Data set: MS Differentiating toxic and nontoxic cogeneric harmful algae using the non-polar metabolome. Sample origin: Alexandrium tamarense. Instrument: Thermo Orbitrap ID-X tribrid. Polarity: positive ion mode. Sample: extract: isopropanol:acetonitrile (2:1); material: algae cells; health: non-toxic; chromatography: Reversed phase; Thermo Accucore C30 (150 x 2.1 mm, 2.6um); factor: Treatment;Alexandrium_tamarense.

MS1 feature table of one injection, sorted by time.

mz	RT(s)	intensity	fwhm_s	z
844.630	210	2.7e5	6	-
787.523	211	2.7e6	4	1
812.556	211	2.0e6	6	1
766.547	211	1.3e6	4	-
835.568	211	1.1e6	6	1
837.584	211	9.9e5	8	1
572.467	211	8.5e5	3	1
938.708	211	8.0e5	4	1
952.687	211	7.1e5	5	1
852.635	211	7.1e5	4	-
922.677	211	5.6e5	5	-
868.618	211	5.3e5	4	-
447.347	211	4.3e5	3	-
813.635	211	4.1e5	3	-
858.646	211	3.8e5	3	1
703.511	211	3.8e5	4	1
1590.023	211	3.6e5	4	1
372.319	211	2.6e5	7	-
792.562	211	2.4e6	3	1
812.604	211	9.6e5	9	1
853.638	211	6.2e5	3	-
1210.813	211	5.6e5	3	1
523.472	211	5.5e5	5	1
966.703	211	4.5e5	3	1
662.478	211	3.9e5	3	1
498.536	212	6.9e5	4	-
811.462	212	6.2e5	3	-
820.593	212	5.2e5	3	1
674.536	212	4.4e5	5	-
622.504	212	3.4e5	6	-
1589.047	212	2.8e5	4	-
930.615	213	7.7e5	4	-
802.620	213	4.7e5	3	-
848.580	213	4.2e5	3	1
718.562	213	3.8e5	6	1
852.595	213	3.6e5	3	-
842.578	214	1.3e6	4	-
770.593	214	4.9e5	6	-
821.270	215	1.6e6	3	-
843.581	215	1.2e6	3	-
